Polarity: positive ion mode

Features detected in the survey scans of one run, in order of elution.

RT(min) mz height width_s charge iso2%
0.07 117.935 2.3e1 3 - -
0.10 143.961 2.2e1 8 - -
0.13 117.939 3.0e1 10 - -
0.26 145.932 2.2e1 3 - -
0.28 143.956 2.0e1 4 - -
0.32 117.936 2.8e1 7 - -
0.35 102.092 1.7e1 3 - -
0.37 118.943 2.4e1 6 - -
0.45 117.940 2.3e1 6 - -
0.46 145.933 2.6e1 13 - -
0.53 128.952 3.7e1 5 - -
0.53 186.962 2.8e1 11 - -
0.55 143.963 2.3e1 3 - -
0.57 128.957 3.8e1 9 - -
0.63 117.938 2.5e1 6 - -
0.63 102.095 1.8e1 5 - -
0.64 158.966 5.2e1 5 - -
0.64 186.951 1.9e1 5 - -
0.66 130.967 2.9e1 7 - -
0.68 146.166 4.6e1 4 - -
0.70 869.832 6.2e1 3 - -
0.70 866.841 2.7e1 3 - -
0.70 955.798 2.7e1 3 1 -
0.70 127.025 2.5e1 2 - -
0.70 131.042 1.8e1 3 - -
0.71 452.901 7.9e1 4 - -
0.71 754.864 7.7e1 3 - -
0.71 755.857 7.1e1 4 - -
0.71 112.970 6.8e1 4 - -
0.71 110.265 6.5e1 3 - -
0.71 100.027 6.4e1 4 - -
0.71 557.865 5.9e1 4 - -
0.71 555.860 5.8e1 4 - -
0.71 582.894 5.3e1 3 - -
0.71 726.859 5.0e1 3 - -
0.71 256.944 5.0e1 3 - -
0.71 242.004 4.6e1 3 - -
0.71 870.825 4.6e1 3 - -
0.71 327.897 4.6e1 4 - -
0.71 680.843 4.3e1 4 - -
0.71 105.004 4.3e1 4 - -
0.71 783.832 3.6e1 3 - -
0.71 132.999 3.5e1 4 - -
0.71 840.863 3.2e1 3 - -
0.71 812.837 3.1e1 4 - -
0.71 787.811 3.1e1 3 - -
0.71 872.823 3.1e1 3 - -
0.71 110.309 3.0e1 3 - -
0.71 153.036 2.9e1 2 - -
0.71 912.806 2.5e1 2 1 -
0.71 654.845 2.2e1 3 - -
0.71 101.028 1.7e1 4 - -
0.72 296.946 8.5e1 3 - -
0.72 496.914 8.0e1 3 - -
0.72 498.916 7.1e1 4 - -
0.72 614.878 7.1e1 3 1 -
0.72 451.908 6.7e1 3 - -
0.72 753.857 5.8e1 3 - -
0.72 584.897 5.8e1 4 - -
0.72 701.813 4.5e1 3 - -
0.72 116.990 4.1e1 4 - -
0.72 867.843 3.4e1 4 - -
0.72 586.897 3.1e1 3 - -
0.72 468.920 3.0e1 3 - -
0.72 149.956 2.7e1 4 - -
0.72 1098.778 1.8e1 3 - -
0.73 411.926 8.4e1 3 - -
0.73 450.903 6.9e1 3 - -
0.73 444.838 6.2e1 4 - -
0.73 585.894 3.9e1 4 - -
0.73 483.861 3.9e1 3 - -
0.73 558.856 3.1e1 4 - -
0.73 699.860 2.9e1 3 - -
0.73 501.890 2.7e1 3 - -
0.73 568.853 2.7e1 3 - -
0.73 559.844 2.5e1 3 - -
0.73 156.018 2.0e1 5 - -
0.74 231.927 7.6e1 3 - -
0.74 255.944 7.3e1 4 - -
0.74 500.910 4.5e1 3 - -
0.74 300.902 3.7e1 3 - -
0.74 267.932 2.9e1 3 - -
0.79 462.760 3.8e1 4 - -
0.84 430.787 6.0e1 2 - -
0.84 304.152 3.9e1 4 - -
0.85 131.055 5.6e1 3 - -
0.85 170.046 2.2e1 2 - -
0.86 149.066 7.7e1 5 - -
0.86 252.976 6.2e1 2 - -
0.86 285.016 5.1e1 3 - -
0.86 298.998 4.4e1 4 - -
0.86 158.923 2.0e1 4 - -
0.87 118.086 4.7e1 3 - -
0.88 120.072 2.9e1 3 - -
0.90 249.039 7.2e1 4 - -
0.91 117.075 5.1e1 2 - -
0.92 885.254 5.9e1 3 - -
0.93 136.062 8.4e1 2 - -
0.93 112.051 5.5e1 2 - -
0.93 109.029 4.8e1 3 - -
